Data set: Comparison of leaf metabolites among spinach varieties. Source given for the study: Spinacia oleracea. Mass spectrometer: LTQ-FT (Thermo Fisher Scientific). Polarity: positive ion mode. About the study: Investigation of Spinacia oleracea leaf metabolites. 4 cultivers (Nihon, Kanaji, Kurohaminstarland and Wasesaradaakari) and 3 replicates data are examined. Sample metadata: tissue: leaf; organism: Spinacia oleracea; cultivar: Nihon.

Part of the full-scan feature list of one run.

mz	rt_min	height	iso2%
780.563	53.35	4.7e4	-
766.513	53.35	8.6e3	-
771.502	53.38	3.6e4	-
715.527	53.38	1.0e4	-
1125.718	53.38	4.3e3	-
787.477	53.41	1.7e4	-
1357.796	53.41	8.6e3	-
810.902	53.44	1.0e4	-
1103.704	53.44	5.2e3	-
1107.709	53.44	3.9e3	-
583.424	53.44	3.3e3	-
608.268	53.47	1.0e4	-
1101.724	53.47	6.3e3	-
189.017	53.49	5.3e3	-
304.645	53.49	3.7e3	-
610.211	53.49	3.7e3	-
540.612	53.52	1.9e4	-
1495.695	53.52	8.7e3	-
266.232	53.55	6.8e3	-
633.415	53.55	6.4e3	-
610.267	53.55	5.5e3	-
435.289	53.58	1.2e4	-
597.394	53.58	4.1e3	-
565.404	53.61	2.5e4	-
566.408	53.61	1.6e4	-
299.705	53.61	9.9e3	-
304.641	53.61	7.9e3	-
780.526	53.61	7.1e3	-
249.181	53.61	6.2e3	-
1133.738	53.61	4.6e3	-
379.038	53.63	3.6e4	-
602.417	53.63	6.3e3	-
785.481	53.63	6.0e3	-
760.585	53.66	4.5e3	-
811.920	53.69	1.3e4	-
394.327	53.69	7.7e3	-
377.033	53.69	6.3e3	-
640.404	53.69	3.7e3	-
188.019	53.72	9.1e3	-
280.248	53.72	6.5e3	-
1084.688	53.72	6.1e3	-
1124.717	53.75	7.7e3	-
810.399	53.75	6.8e3	-
1123.743	53.75	4.0e3	-
984.353	53.78	7.2e3	-
380.023	53.78	4.9e3	-
188.019	53.81	9.4e3	-
378.046	53.81	4.2e3	-
553.596	53.83	8.8e3	-
1060.681	53.83	4.5e3	-
570.325	53.87	6.2e3	-
810.879	53.87	4.7e3	-
727.363	53.90	3.9e3	-
304.637	53.90	3.7e3	-
609.242	53.90	3.1e3	-
236.184	53.93	4.6e4	-
402.811	53.93	8.0e3	-
380.041	53.93	5.2e3	-
581.399	53.93	4.6e3	-
553.262	53.96	1.1e4	-
1121.642	53.96	5.6e3	-
694.598	53.96	4.4e3	-
235.165	53.96	4.0e3	-
407.245	53.99	1.5e4	-
813.516	53.99	3.6e3	-
813.493	54.02	2.3e4	-
266.232	54.02	1.0e4	-
859.489	54.02	6.5e3	-
380.027	54.02	4.4e3	-
236.184	54.06	4.5e4	-
798.522	54.06	2.9e4	-
794.570	54.06	1.7e4	-
1141.659	54.06	5.8e3	-
1385.819	54.09	8.7e3	-
806.563	54.09	8.1e3	-
806.542	54.09	7.8e3	-
729.539	54.09	7.2e3	-
605.250	54.09	6.6e3	-
1383.811	54.12	2.1e4	-
792.528	54.12	1.7e4	-
1183.282	54.12	9.1e3	-
1114.728	54.12	5.6e3	-
306.742	54.12	5.2e3	-
377.035	54.12	2.4e3	-
846.594	54.16	8.6e3	-
807.547	54.19	4.1e3	-
1150.569	54.23	1.3e4	-
1152.566	54.23	1.3e4	-
615.490	54.23	1.3e4	-
654.510	54.23	1.2e4	-
602.428	54.23	6.2e3	-
861.521	54.23	5.3e3	-
189.018	54.23	3.4e3	-
798.487	54.23	3.3e3	-
1124.748	54.23	2.0e3	-
876.621	54.26	1.2e4	-
565.404	54.26	9.7e3	-
799.525	54.26	9.2e3	-
1009.711	54.26	8.8e3	-
699.596	54.26	8.4e3	-
1154.568	54.26	5.1e3	-
775.537	54.30	5.2e4	13
407.245	54.30	3.4e4	-
862.606	54.30	3.3e4	18
892.616	54.30	8.1e3	-
834.574	54.30	5.2e3	-
776.510	54.30	2.6e3	-
863.567	54.30	2.6e3	-
794.510	54.33	2.6e4	-
859.605	54.33	1.5e4	-
1151.572	54.33	9.3e3	-
585.451	54.33	8.7e3	-
655.513	54.33	4.8e3	-
757.526	54.33	4.6e3	-
775.553	54.33	4.2e3	-
614.507	54.33	2.3e3	-
845.590	54.37	1.6e4	-
1153.569	54.37	6.8e3	-
794.471	54.37	2.9e3	-
806.510	54.37	1.9e3	-
1132.740	54.40	1.5e4	34
1181.777	54.40	1.2e4	-
808.586	54.40	1.0e4	-
806.596	54.40	6.9e3	-
1103.705	54.40	5.7e3	-
775.505	54.40	3.6e3	-
1146.755	54.40	3.4e3	-
407.747	54.44	2.7e4	-
376.044	54.44	2.5e4	-
1384.815	54.44	1.8e4	-
820.595	54.44	8.9e3	-
189.019	54.44	6.0e3	-
613.502	54.44	5.9e3	-
792.499	54.44	4.4e3	-
586.455	54.44	3.1e3	-
378.020	54.44	2.2e3	-
282.279	54.47	7.1e3	-
1101.725	54.47	4.3e3	-
813.459	54.47	2.2e3	-
728.536	54.54	1.1e4	-
189.018	54.54	4.5e3	-
606.254	54.54	3.2e3	-
926.585	54.57	2.0e4	-
814.496	54.57	1.4e4	-
931.541	54.57	7.3e3	-
1141.660	54.57	6.9e3	-
394.332	54.57	5.9e3	-
1123.614	54.61	1.5e4	-
1115.733	54.61	7.2e3	-
380.043	54.61	3.9e3	-
862.524	54.61	3.4e3	-
653.572	54.64	7.1e3	-
859.490	54.64	6.1e3	-
797.483	54.67	4.9e3	-
810.937	54.67	4.1e3	-
1125.617	54.70	4.0e3	-
811.498	54.76	7.7e3	-
235.165	54.76	2.4e3	-
1125.685	54.79	4.2e4	-
235.177	54.79	2.1e4	-
683.074	54.79	1.1e4	-
940.600	54.79	7.6e3	-
280.248	54.82	7.3e3	-
984.855	54.82	6.0e3	-
811.384	54.82	3.2e3	-
402.811	54.85	9.5e3	-
235.174	54.85	3.2e3	-
887.560	54.88	2.0e4	-
469.354	54.88	1.2e4	-
715.555	54.88	1.1e4	-
1126.688	54.88	9.6e3	-
266.233	54.88	7.6e3	-
189.017	54.88	7.2e3	-
897.628	54.88	7.0e3	-
1084.692	54.88	6.9e3	-
885.509	54.94	1.7e4	-
1495.693	54.94	1.1e4	-
1286.168	54.94	9.2e3	-
377.036	54.94	6.1e3	-
885.594	54.94	5.0e3	-
553.596	55.07	3.9e4	-
188.019	55.07	1.5e4	-
394.318	55.07	1.1e4	-
610.266	55.07	1.0e4	-
405.209	55.07	8.6e3	-
304.636	55.07	6.5e3	-
541.281	55.10	4.2e4	-
810.399	55.10	2.6e4	-
547.935	55.10	8.3e3	-
405.460	55.10	6.5e3	-
540.599	55.13	1.4e4	-
1080.884	55.13	9.6e3	-
551.853	55.13	8.9e3	-
380.023	55.13	8.2e3	-
540.955	55.13	8.1e3	-
189.018	55.16	9.4e3	-
188.017	55.16	5.5e3	-
611.298	55.21	5.3e3	-
305.143	55.24	4.3e3	-
810.467	55.24	2.6e3	-
188.019	55.27	1.7e4	-
610.268	55.27	1.3e4	-
1080.554	55.27	9.1e3	-
609.242	55.27	8.0e3	-
378.020	55.27	6.9e3	-
309.998	55.30	1.1e4	-
1116.057	55.30	6.1e3	-
541.270	55.30	5.1e3	-
470.357	55.30	4.8e3	-
405.209	55.33	7.3e3	-
608.268	55.36	4.9e3	-
382.029	55.39	2.2e4	-
188.019	55.39	1.8e4	-
304.637	55.39	1.1e4	-
405.460	55.39	6.8e3	-
625.277	55.39	6.5e3	-
811.402	55.48	2.2e4	-
612.208	55.48	8.0e3	-
379.030	55.48	3.7e3	-
379.046	55.48	3.4e3	-
541.285	55.51	2.6e4	-
189.019	55.51	1.7e4	-
405.210	55.51	9.2e3	-
117.590	55.51	5.6e3	-
405.215	55.51	4.1e3	-
378.051	55.51	2.5e3	-
308.001	55.54	3.1e4	-
546.279	55.54	5.9e3	-
117.591	55.54	2.5e3	-
984.316	55.56	6.9e3	-
611.272	55.56	3.6e3	-
570.325	55.59	3.3e4	-
381.036	55.59	2.9e4	-
309.998	55.59	2.8e4	-
810.937	55.59	2.7e4	-
551.352	55.59	1.2e4	-
304.637	55.59	8.7e3	-
811.348	55.59	6.4e3	-
553.931	55.62	1.7e4	-
819.417	55.62	7.8e3	-
189.018	55.68	1.8e4	-
188.020	55.68	1.7e4	-
540.955	55.68	1.1e4	-
541.617	55.68	1.0e4	-
540.934	55.71	9.1e3	-
1116.060	55.71	5.8e3	-
570.311	55.74	4.1e3	-
551.853	55.77	6.9e3	-
1219.564	55.77	6.4e3	-
378.027	55.82	3.0e4	-
755.064	55.82	7.8e3	-
405.453	55.85	5.7e3	-
541.269	55.85	4.6e3	-
810.434	55.91	3.7e4	-
810.450	55.91	1.4e4	-
540.624	55.91	1.1e4	-
376.023	55.91	1.1e4	-
117.590	55.91	7.3e3	-
548.270	55.91	6.8e3	-
382.029	55.94	2.1e4	-
304.637	55.94	1.2e4	-
117.591	55.96	3.1e3	-
305.146	55.96	2.9e3	-
304.627	56.02	2.5e3	-
188.019	56.05	1.7e4	-
562.838	56.05	8.3e3	-
810.348	56.08	1.4e4	-
551.852	56.11	7.1e3	-
377.036	56.11	6.7e3	-
379.032	56.11	3.9e3	-
223.467	56.11	3.0e3	-
753.067	56.14	1.1e4	-
1140.658	56.14	5.8e3	-
609.243	56.17	1.1e4	-
570.812	56.17	3.3e3	-
540.934	56.19	7.9e3	-
394.310	56.25	9.6e3	-
812.920	56.25	7.7e3	-
380.038	56.28	1.2e4	-
579.270	56.28	7.7e3	-
189.020	56.28	5.7e3	-
811.455	56.28	5.5e3	-
308.001	56.31	4.0e4	-
188.019	56.31	1.9e4	-
1361.768	56.31	6.4e3	-
378.029	56.34	3.7e4	-
304.637	56.34	1.0e4	-
311.995	56.34	8.5e3	-
810.468	56.34	5.2e3	-
378.020	56.40	8.3e3	-
117.590	56.40	5.5e3	-
236.178	56.42	3.3e3	-
309.998	56.45	2.9e4	-
610.268	56.45	1.7e4	-
540.621	56.45	1.2e4	-
551.351	56.48	9.2e3	-
1139.655	56.48	8.6e3	-
189.019	56.54	4.8e3	-
541.615	56.57	1.1e4	-
1080.553	56.57	1.0e4	-
405.461	56.57	9.7e3	-
379.032	56.57	6.4e3	-
304.637	56.71	8.0e3	-
117.590	56.71	4.3e3	-
1361.265	56.74	1.0e4	-
236.177	56.74	4.0e3	-
751.069	56.77	4.8e3	-
308.001	56.80	3.8e4	-
309.998	56.80	2.5e4	-
188.019	56.80	1.9e4	-
376.023	56.80	1.0e4	-
1116.059	56.80	7.7e3	-
308.001	56.91	3.2e4	-
